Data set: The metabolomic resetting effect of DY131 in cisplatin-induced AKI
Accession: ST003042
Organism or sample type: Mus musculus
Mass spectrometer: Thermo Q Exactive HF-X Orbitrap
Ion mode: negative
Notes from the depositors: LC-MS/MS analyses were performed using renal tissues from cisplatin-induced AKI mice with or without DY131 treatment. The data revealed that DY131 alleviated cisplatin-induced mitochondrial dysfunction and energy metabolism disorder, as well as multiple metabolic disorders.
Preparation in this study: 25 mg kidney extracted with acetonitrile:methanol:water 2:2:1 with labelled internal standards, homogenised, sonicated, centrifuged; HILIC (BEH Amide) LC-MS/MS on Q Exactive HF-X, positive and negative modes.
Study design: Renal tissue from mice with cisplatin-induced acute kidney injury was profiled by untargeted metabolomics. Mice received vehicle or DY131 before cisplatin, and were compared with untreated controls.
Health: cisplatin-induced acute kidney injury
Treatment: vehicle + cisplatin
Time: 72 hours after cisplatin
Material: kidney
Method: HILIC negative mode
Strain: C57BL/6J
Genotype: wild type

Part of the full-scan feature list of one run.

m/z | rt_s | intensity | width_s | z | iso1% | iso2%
132.029 | 328 | 5.8e4 | 6 | - | - | -
190.036 | 328 | 3.6e4 | 8 | - | - | -
303.232 | 328 | 2.1e4 | 8 | - | - | -
150.041 | 329 | 1.2e5 | 12 | - | - | -
341.083 | 329 | 6.5e4 | 10 | - | - | -
94.979 | 329 | 6.2e4 | 8 | - | - | -
174.991 | 329 | 5.9e4 | 15 | - | - | -
167.012 | 329 | 5.1e4 | 9 | - | - | -
309.170 | 329 | 3.9e4 | 7 | - | - | -
288.061 | 329 | 3.4e4 | 6 | - | - | -
259.012 | 329 | 3.1e4 | 6 | - | - | -
297.243 | 329 | 2.8e4 | 7 | - | - | -
238.083 | 329 | 2.3e4 | 5 | - | - | -
234.975 | 329 | 1.8e4 | 4 | - | - | -
146.965 | 330 | 2.1e5 | 6 | - | - | -
146.045 | 330 | 1.8e5 | 4 | - | - | -
199.968 | 330 | 1.7e5 | 5 | - | - | -
315.080 | 330 | 7.0e4 | 6 | - | - | -
197.042 | 330 | 3.1e4 | 6 | - | - | -
295.227 | 330 | 2.5e4 | 6 | - | - | -
241.217 | 330 | 1.5e4 | 6 | - | - | -
287.052 | 331 | 7.6e4 | 5 | - | - | -
227.103 | 331 | 3.2e4 | 4 | - | - | -
336.024 | 331 | 3.2e4 | 4 | - | - | -
162.055 | 331 | 2.5e4 | 4 | - | - | -
132.867 | 331 | 2.5e4 | 8 | - | - | -
160.910 | 332 | 1.6e4 | 6 | - | - | -
337.044 | 333 | 2.6e5 | 4 | - | - | -
139.050 | 333 | 1.0e5 | 4 | - | - | -
137.023 | 333 | 4.1e4 | 9 | - | - | -
154.036 | 333 | 3.2e4 | 7 | - | - | -
229.082 | 334 | 1.2e5 | 13 | - | - | -
85.003 | 334 | 8.4e4 | 33 | - | - | -
129.055 | 334 | 8.3e4 | 32 | - | - | -
110.024 | 334 | 7.5e4 | 130 | - | - | -
148.039 | 334 | 4.9e4 | 6 | - | - | -
202.938 | 334 | 2.5e5 | 6 | - | - | -
112.998 | 334 | 9.5e4 | 5 | - | - | -
231.098 | 334 | 8.7e4 | 4 | - | - | -
412.957 | 334 | 6.5e4 | 7 | - | - | -
178.050 | 335 | 7.8e4 | 51 | - | - | -
125.034 | 335 | 3.5e4 | 19 | - | - | -
844.826 | 336 | 2.4e5 | 4 | - | - | -
410.909 | 336 | 1.4e5 | 5 | - | - | -
392.879 | 336 | 1.2e5 | 9 | - | - | -
590.830 | 336 | 1.1e5 | 6 | - | - | -
166.050 | 336 | 6.3e4 | 57 | - | - | -
688.808 | 337 | 2.4e5 | 5 | - | - | -
882.763 | 337 | 2.2e5 | 5 | - | - | -
588.833 | 337 | 2.0e5 | 6 | - | - | -
786.785 | 337 | 2.0e5 | 5 | - | - | -
604.864 | 337 | 1.5e5 | 5 | - | - | -
884.759 | 337 | 1.4e5 | 4 | - | - | -
143.969 | 337 | 1.3e5 | 5 | - | - | -
980.738 | 337 | 1.3e5 | 5 | - | - | -
132.945 | 337 | 1.2e5 | 7 | - | - | -
146.023 | 337 | 5.5e4 | 13 | - | - | -
508.885 | 338 | 1.4e5 | 5 | - | - | -
229.082 | 339 | 7.1e4 | 8 | - | - | -
171.077 | 340 | 1.3e5 | 6 | - | - | -
294.902 | 340 | 1.2e5 | 10 | - | - | -
226.119 | 340 | 1.2e5 | 3 | - | - | -
179.037 | 340 | 1.1e5 | 4 | - | - | -
113.023 | 340 | 9.3e4 | 6 | - | - | -
490.856 | 340 | 7.2e4 | 4 | - | - | -
126.030 | 340 | 6.2e4 | 39 | - | - | -
109.051 | 341 | 1.2e5 | 4 | - | - | -
91.029 | 341 | 2.5e4 | 26 | - | - | -
242.043 | 342 | 5.6e4 | 5 | - | - | -
218.006 | 342 | 4.4e4 | 26 | - | - | -
123.030 | 342 | 3.1e4 | 5 | - | - | -
253.092 | 343 | 7.4e4 | 4 | - | - | -
175.984 | 343 | 7.0e4 | 11 | - | - | -
123.901 | 344 | 1.7e5 | 28 | - | - | -
125.899 | 344 | 8.4e4 | 28 | - | - | -
199.097 | 344 | 6.3e4 | 5 | - | - | -
167.012 | 344 | 3.9e4 | 8 | - | - | -
127.896 | 344 | 2.6e4 | 26 | - | - | -
210.017 | 344 | 2.2e4 | 5 | - | - | -
293.175 | 344 | 1.5e4 | 4 | - | - | -
165.039 | 345 | 1.5e5 | 9 | - | - | -
202.119 | 345 | 5.8e4 | 8 | - | - | -
162.939 | 345 | 5.5e4 | 11 | - | - | -
303.232 | 345 | 2.0e4 | 7 | - | - | -
334.838 | 345 | 2.0e4 | 9 | - | - | -
169.061 | 345 | 1.7e4 | 6 | - | - | -
297.243 | 345 | 2.5e4 | 27 | - | - | -
252.892 | 346 | 2.5e4 | 8 | - | - | -
211.081 | 346 | 1.5e4 | 6 | - | - | -
236.860 | 347 | 2.2e4 | 10 | - | - | -
295.227 | 347 | 1.9e4 | 23 | - | - | -
172.957 | 348 | 4.2e4 | 5 | - | - | -
223.082 | 348 | 8.9e3 | 9 | - | - | -
235.981 | 349 | 2.4e4 | 11 | - | - | -
106.040 | 349 | 1.3e4 | 18 | - | - | -
125.017 | 350 | 2.2e5 | 4 | - | - | -
112.998 | 350 | 7.5e4 | 13 | - | - | -
215.091 | 350 | 2.2e4 | 7 | - | - | -
217.107 | 351 | 8.2e4 | 6 | - | - | -
196.001 | 351 | 4.5e4 | 17 | - | - | -
169.086 | 351 | 4.3e4 | 5 | - | - | -
203.022 | 351 | 3.5e4 | 26 | - | - | -
199.968 | 351 | 3.2e4 | 18 | - | - | -
100.003 | 351 | 2.9e4 | 20 | - | - | -
419.063 | 351 | 2.5e4 | 6 | - | - | -
190.036 | 351 | 1.9e4 | 17 | - | - | -
183.102 | 351 | 1.7e4 | 18 | - | - | -
182.031 | 352 | 2.7e4 | 25 | - | - | -
255.109 | 352 | 2.1e4 | 6 | - | - | -
167.020 | 353 | 2.6e5 | 5 | - | - | -
99.007 | 353 | 2.3e5 | 6 | - | - | -
211.000 | 353 | 2.6e4 | 4 | - | - | -
193.071 | 353 | 1.3e4 | 10 | - | - | -
144.065 | 354 | 5.8e4 | 23 | - | - | -
243.091 | 354 | 1.9e4 | 4 | - | - | -
241.011 | 355 | 3.7e4 | 5 | - | - | -
282.251 | 355 | 2.4e4 | 26 | - | - | -
233.154 | 355 | 1.8e4 | 27 | - | - | -
199.169 | 355 | 1.2e4 | 13 | - | - | -
149.044 | 356 | 2.1e5 | 4 | - | - | -
184.097 | 356 | 2.6e4 | 5 | - | - | -
213.016 | 356 | 1.7e4 | 6 | - | - | -
236.918 | 356 | 1.3e4 | 8 | - | - | -
205.082 | 357 | 5.2e4 | 4 | - | - | -
132.867 | 357 | 2.2e4 | 14 | - | - | -
220.007 | 357 | 1.7e4 | 13 | - | - | -
299.005 | 357 | 1.0e4 | 11 | - | - | -
174.991 | 358 | 6.3e4 | 23 | - | - | -
207.050 | 358 | 2.7e4 | 5 | - | - | -
209.045 | 358 | 2.4e4 | 11 | - | - | -
104.042 | 358 | 1.5e4 | 6 | - | - | -
186.112 | 359 | 1.4e4 | 10 | - | - | -
262.954 | 359 | 1.0e4 | 11 | - | - | -
163.024 | 360 | 1.2e5 | 17 | - | - | -
230.102 | 360 | 9.9e4 | 4 | - | - | -
145.061 | 360 | 3.3e4 | 6 | - | - | -
241.119 | 360 | 3.1e4 | 6 | - | - | -
78.958 | 360 | 2.6e4 | 11 | - | - | -
196.993 | 360 | 2.3e4 | 8 | - | - | -
335.039 | 360 | 1.8e4 | 7 | - | - | -
153.029 | 360 | 1.5e4 | 11 | - | - | -
134.864 | 360 | 9.0e3 | 8 | - | - | -
199.035 | 361 | 8.0e4 | 4 | - | - | -
359.098 | 361 | 7.3e4 | 4 | - | - | -
360.035 | 361 | 1.8e4 | 10 | - | - | -
113.023 | 362 | 8.9e4 | 21 | - | - | -
172.957 | 362 | 7.1e4 | 16 | - | - | -
125.034 | 362 | 2.7e4 | 13 | - | - | -
229.107 | 362 | 2.2e4 | 4 | - | - | -
252.017 | 362 | 2.2e4 | 4 | - | - | -
129.018 | 363 | 1.6e5 | 7 | - | - | -
85.028 | 363 | 7.7e4 | 9 | - | - | -
96.968 | 363 | 5.4e4 | 28 | - | - | -
94.029 | 363 | 3.8e4 | 29 | - | - | -
139.025 | 363 | 2.7e4 | 19 | - | - | -
160.910 | 363 | 1.9e4 | 25 | - | - | -
293.176 | 363 | 1.9e4 | 18 | - | - | -
204.051 | 363 | 1.7e4 | 11 | - | - | -
325.184 | 363 | 1.4e4 | 21 | - | - | -
246.059 | 363 | 1.2e4 | 7 | - | - | -
264.040 | 363 | 1.0e4 | 7 | - | - | -
208.046 | 363 | 9.7e3 | 12 | - | - | -
255.989 | 363 | 9.7e3 | 5 | - | - | -
150.041 | 364 | 8.4e4 | 16 | - | - | -
216.050 | 364 | 5.9e4 | 6 | - | - | -
156.029 | 364 | 4.8e4 | 7 | - | - | -
374.094 | 364 | 4.7e4 | 7 | - | - | -
255.109 | 364 | 2.1e4 | 6 | - | - | -
82.953 | 364 | 2.1e4 | 15 | - | - | -
250.144 | 364 | 1.9e4 | 23 | - | - | -
212.092 | 364 | 1.6e4 | 23 | - | - | -
181.013 | 364 | 8.3e4 | 4 | - | - | -
237.061 | 364 | 1.8e4 | 18 | - | - | -
168.102 | 364 | 1.8e4 | 11 | - | - | -
143.070 | 365 | 4.8e4 | 21 | - | - | -
173.985 | 365 | 3.3e4 | 7 | - | - | -
250.038 | 365 | 2.4e4 | 7 | - | - | -
429.125 | 366 | 8.7e4 | 5 | - | - | -
315.080 | 366 | 2.2e4 | 8 | - | - | -
207.062 | 366 | 1.7e4 | 8 | - | - | -
514.672 | 367 | 1.0e5 | 4 | - | - | -
175.060 | 367 | 8.8e4 | 6 | - | - | -
525.664 | 367 | 6.2e4 | 4 | - | - | -
191.019 | 367 | 4.9e4 | 13 | - | - | -
93.033 | 367 | 3.1e4 | 4 | - | - | -
309.170 | 368 | 4.7e4 | 30 | - | - | -
109.051 | 371 | 7.3e4 | 13 | - | - | -
85.003 | 371 | 7.1e4 | 13 | - | - | -
246.980 | 373 | 2.6e5 | 5 | - | - | -
256.236 | 374 | 6.1e4 | 70 | - | - | -
165.039 | 375 | 2.3e5 | 5 | - | - | -
259.129 | 375 | 2.0e5 | 4 | - | - | -
203.028 | 376 | 1.8e5 | 12 | - | - | -
123.901 | 376 | 1.6e5 | 37 | - | - | -
248.059 | 376 | 8.7e4 | 5 | - | - | -
249.054 | 376 | 4.1e4 | 5 | - | - | -
160.910 | 376 | 2.3e4 | 4 | - | - | -
159.065 | 377 | 5.0e4 | 6 | - | - | -
187.097 | 377 | 3.9e4 | 10 | - | - | -
218.006 | 377 | 2.9e4 | 17 | - | - | -
253.217 | 377 | 2.8e4 | 29 | - | - | -
295.227 | 377 | 1.8e4 | 17 | - | - | -
124.039 | 378 | 7.6e4 | 12 | - | - | -
125.899 | 378 | 6.4e4 | 49 | - | - | -
127.896 | 378 | 2.6e4 | 20 | - | - | -
129.018 | 379 | 1.0e5 | 11 | - | - | -
286.060 | 380 | 6.5e4 | 4 | - | - | -
342.019 | 380 | 1.6e4 | 8 | - | - | -
159.029 | 381 | 2.0e5 | 5 | - | - | -
320.037 | 381 | 9.4e4 | 11 | - | - | -
209.056 | 381 | 6.0e4 | 4 | - | - | -
242.079 | 381 | 5.0e4 | 4 | - | - | -
183.076 | 381 | 5.0e4 | 5 | - | - | -
123.055 | 381 | 2.7e4 | 27 | - | - | -
322.033 | 381 | 9.8e3 | 8 | - | - | -
174.991 | 382 | 4.8e4 | 8 | - | - | -
146.023 | 382 | 3.3e4 | 10 | - | - | -
241.094 | 383 | 1.4e4 | 6 | - | - | -
184.097 | 383 | 1.3e4 | 6 | - | - | -
71.013 | 384 | 1.1e5 | 7 | - | - | -
315.080 | 384 | 3.1e4 | 13 | - | - | -
302.073 | 384 | 2.5e4 | 6 | - | - | -
139.025 | 384 | 1.9e4 | 15 | - | - | -
398.123 | 384 | 1.6e4 | 7 | - | - | -
234.025 | 384 | 1.3e4 | 7 | - | - | -
208.046 | 384 | 1.1e4 | 7 | - | - | -
230.066 | 385 | 1.9e5 | 7 | - | - | -
193.035 | 385 | 8.8e4 | 7 | - | - | -
150.041 | 385 | 8.3e4 | 9 | - | - | -
294.029 | 385 | 4.5e4 | 22 | - | - | -
232.013 | 385 | 3.8e4 | 6 | - | - | -
145.049 | 385 | 3.3e4 | 13 | - | - | -
132.867 | 385 | 3.1e4 | 8 | - | - | -
306.076 | 385 | 3.0e4 | 5 | - | - | -
207.063 | 385 | 1.6e4 | 4 | - | - | -
211.108 | 385 | 1.6e4 | 9 | - | - | -
292.015 | 385 | 1.3e4 | 4 | - | - | -
179.055 | 386 | 7.6e4 | 10 | - | - | -
239.077 | 386 | 5.8e4 | 7 | - | - | -
349.150 | 386 | 2.7e4 | 4 | - | - | -
216.050 | 386 | 2.4e4 | 11 | - | - | -
213.051 | 387 | 1.0e5 | 5 | - | - | -
235.953 | 387 | 3.4e4 | 11 | - | - | -
196.993 | 387 | 2.8e4 | 16 | - | - | -
341.108 | 387 | 2.5e4 | 3 | - | - | -
244.093 | 387 | 2.2e4 | 7 | - | - | -
140.034 | 387 | 2.1e4 | 14 | - | - | -
132.029 | 387 | 1.4e4 | 7 | - | - | -
159.065 | 388 | 1.3e5 | 4 | - | - | -
337.078 | 388 | 1.3e5 | 4 | - | - | -
254.981 | 388 | 1.1e5 | 4 | - | - | -
158.045 | 388 | 5.3e4 | 4 | - | - | -
202.035 | 388 | 2.6e4 | 4 | - | - | -
209.044 | 388 | 1.9e4 | 12 | - | - | -
199.169 | 388 | 1.2e4 | 5 | - | - | -
225.064 | 389 | 7.8e4 | 3 | - | - | -
299.101 | 389 | 4.5e4 | 4 | - | - | -
360.035 | 390 | 3.2e4 | 6 | - | - | -
100.003 | 390 | 2.2e4 | 14 | - | - | -
160.061 | 390 | 2.0e4 | 8 | - | - | -
115.039 | 390 | 2.2e5 | 9 | - | - | -
164.038 | 390 | 5.4e4 | 5 | - | - | -
445.131 | 390 | 5.1e4 | 7 | - | - | -
297.004 | 390 | 4.2e4 | 10 | - | - | -
277.086 | 390 | 3.5e4 | 4 | - | - | -
80.964 | 390 | 2.8e4 | 4 | - | - | -
254.015 | 390 | 2.7e4 | 14 | - | - | -
199.035 | 390 | 1.7e4 | 8 | - | - | -
284.267 | 391 | 2.2e4 | 8 | - | - | -
175.060 | 392 | 7.7e4 | 17 | - | - | -
185.081 | 392 | 3.4e4 | 23 | - | - | -
293.175 | 392 | 2.6e4 | 23 | - | - | -
269.212 | 392 | 2.4e4 | 14 | - | - | -
308.098 | 393 | 2.1e5 | 6 | - | - | -
102.055 | 393 | 1.7e5 | 7 | - | - | -
233.154 | 393 | 2.5e4 | 28 | - | - | -
300.120 | 393 | 1.6e4 | 16 | - | - | -
152.034 | 394 | 8.8e4 | 25 | - | - | -
189.087 | 394 | 7.3e4 | 5 | - | - | -
157.122 | 394 | 7.0e4 | 20 | - | - | -
214.071 | 394 | 6.5e4 | 6 | - | - | -
309.170 | 394 | 4.9e4 | 30 | - | - | -
227.064 | 395 | 1.4e5 | 6 | - | - | -
291.131 | 395 | 1.3e5 | 4 | - | - | -
216.087 | 395 | 1.2e5 | 3 | - | - | -
167.043 | 395 | 1.0e5 | 6 | - | - | -
109.039 | 395 | 8.9e4 | 6 | - | - | -
481.164 | 395 | 7.3e4 | 3 | - | - | -
329.086 | 395 | 5.7e4 | 5 | - | - | -
133.013 | 395 | 5.1e4 | 23 | - | - | -
86.024 | 395 | 4.3e4 | 24 | - | - | -
297.243 | 395 | 3.5e4 | 21 | - | - | -
206.154 | 395 | 3.4e4 | 29 | - | - | -
208.057 | 395 | 3.2e4 | 7 | - | - | -
212.032 | 395 | 2.9e4 | 7 | - | - | -
93.033 | 395 | 2.4e4 | 24 | - | - | -
395.115 | 395 | 2.3e4 | 4 | - | - | -
188.055 | 396 | 7.7e4 | 5 | - | - | -
125.034 | 396 | 6.8e4 | 7 | - | - | -
311.168 | 396 | 3.0e4 | 27 | - | - | -
377.059 | 397 | 1.2e5 | 10 | - | - | -
173.008 | 397 | 4.3e4 | 5 | - | - | -
210.007 | 398 | 7.2e4 | 5 | - | - | -
327.181 | 398 | 4.6e4 | 34 | - | - | -
272.086 | 398 | 3.1e4 | 5 | - | - | -
319.027 | 398 | 2.3e4 | 7 | - | - | -
379.055 | 398 | 1.3e4 | 6 | - | - | -
71.013 | 399 | 5.8e4 | 6 | - | - | -
295.227 | 399 | 2.0e4 | 8 | - | - | -
245.113 | 400 | 6.9e4 | 5 | - | - | -
249.054 | 400 | 4.4e4 | 8 | - | - | -
299.097 | 400 | 3.8e4 | 5 | - | - | -
445.131 | 400 | 2.2e4 | 4 | - | - | -
250.145 | 401 | 2.1e4 | 12 | - | - | -
184.060 | 401 | 2.0e4 | 5 | - | - | -
362.048 | 401 | 1.4e4 | 7 | - | - | -
173.067 | 402 | 2.4e5 | 4 | - | - | -
380.062 | 402 | 1.8e5 | 5 | - | - | -
207.014 | 402 | 1.3e5 | 6 | - | - | -
261.037 | 402 | 7.0e4 | 8 | - | - | -
96.008 | 402 | 4.0e4 | 34 | - | - | -
163.024 | 402 | 3.7e4 | 9 | - | - | -
92.024 | 402 | 2.7e4 | 29 | - | - | -
159.065 | 403 | 1.9e5 | 5 | - | - | -
156.066 | 403 | 6.6e4 | 7 | - | - | -
172.957 | 403 | 5.2e4 | 17 | - | - | -
305.027 | 403 | 5.2e4 | 6 | - | - | -
148.990 | 403 | 4.4e4 | 4 | - | - | -
140.034 | 403 | 2.4e4 | 10 | - | - | -
179.037 | 404 | 7.4e4 | 18 | - | - | -
369.098 | 404 | 5.4e4 | 5 | - | - | -
174.991 | 404 | 5.0e4 | 8 | - | - | -
187.097 | 404 | 3.2e4 | 6 | - | - | -
164.011 | 404 | 1.8e4 | 4 | - | - | -
253.009 | 405 | 8.8e4 | 5 | - | - | -
157.122 | 405 | 7.6e4 | 13 | - | - | -
166.050 | 405 | 7.1e4 | 32 | - | - | -
383.114 | 405 | 5.2e4 | 7 | - | - | -
256.095 | 406 | 2.5e5 | 4 | - | - | -
210.053 | 406 | 2.4e5 | 5 | - | - | -
197.021 | 406 | 2.1e5 | 4 | - | - | -
78.958 | 406 | 2.1e5 | 5 | - | - | -
228.064 | 406 | 2.0e5 | 5 | - | - | -
138.019 | 406 | 1.6e5 | 154 | - | - | -
832.299 | 406 | 1.2e5 | 4 | - | - | -
398.120 | 406 | 9.6e4 | 4 | - | - | -
176.034 | 406 | 5.7e4 | 35 | - | - | -
73.028 | 407 | 2.4e5 | 5 | - | - | -
102.026 | 407 | 9.4e4 | 8 | - | - | -
158.081 | 407 | 4.5e4 | 25 | - | - | -
114.935 | 410 | 2.0e5 | 18 | - | - | -
144.065 | 410 | 9.6e4 | 6 | - | - | -
367.104 | 411 | 2.3e5 | 4 | - | - | -
200.032 | 411 | 1.8e5 | 4 | - | - | -
159.029 | 411 | 1.3e5 | 5 | - | - | -
273.073 | 411 | 7.4e4 | 5 | - | - | -
221.066 | 412 | 8.2e4 | 14 | - | - | -
173.081 | 412 | 4.1e4 | 9 | - | - | -
166.983 | 412 | 3.8e4 | 11 | - | - | -
323.037 | 413 | 1.4e5 | 13 | - | - | -
404.104 | 413 | 8.9e4 | 6 | - | - | -
249.054 | 413 | 7.8e4 | 11 | - | - | -
451.086 | 414 | 2.7e5 | 3 | - | - | -
556.163 | 414 | 2.1e5 | 4 | - | - | -
335.079 | 414 | 9.1e4 | 4 | - | - | -
171.102 | 414 | 8.8e4 | 40 | - | - | -
202.035 | 414 | 6.4e4 | 5 | - | - | -
341.108 | 414 | 6.1e4 | 11 | - | - | -
176.034 | 414 | 4.6e4 | 39 | - | - | -
572.079 | 414 | 2.4e5 | 4 | - | - | -
170.045 | 414 | 6.4e4 | 12 | - | - | -
199.000 | 415 | 1.3e5 | 5 | - | - | -
539.149 | 415 | 1.2e5 | 5 | - | - | -
186.040 | 416 | 4.5e4 | 7 | - | - | -
159.065 | 416 | 4.3e4 | 8 | - | - | -
85.028 | 417 | 2.2e5 | 7 | - | - | -
96.968 | 417 | 1.8e5 | 34 | - | - | -
231.062 | 417 | 1.6e5 | 5 | - | - | -
380.058 | 418 | 2.3e5 | 11 | - | - | -
321.094 | 418 | 1.4e5 | 4 | - | - | -
145.560 | 418 | 1.1e5 | 4 | - | - | -
228.048 | 418 | 7.3e4 | 4 | - | - | -
244.013 | 418 | 7.2e4 | 6 | - | - | -
311.168 | 418 | 6.7e4 | 5 | - | - | -
359.045 | 418 | 6.2e4 | 5 | - | - | -
237.036 | 418 | 6.2e4 | 4 | - | - | -
337.062 | 419 | 1.3e5 | 5 | - | - | -
615.068 | 419 | 1.2e5 | 4 | - | - | -
185.081 | 419 | 3.3e4 | 19 | - | - | -
261.072 | 420 | 2.8e5 | 4 | - | - | -
112.998 | 420 | 8.2e4 | 21 | - | - | -
414.044 | 420 | 6.9e4 | 5 | - | - | -
232.082 | 421 | 1.7e5 | 4 | - | - | -
131.034 | 421 | 1.3e5 | 16 | - | - | -
488.162 | 421 | 6.7e4 | 5 | - | - | -
95.951 | 421 | 3.8e4 | 7 | - | - | -
177.039 | 422 | 1.1e5 | 5 | - | - | -
160.024 | 423 | 1.6e5 | 5 | - | - | -
79.956 | 423 | 2.3e4 | 10 | - | - | -
241.011 | 424 | 1.0e5 | 4 | - | - | -
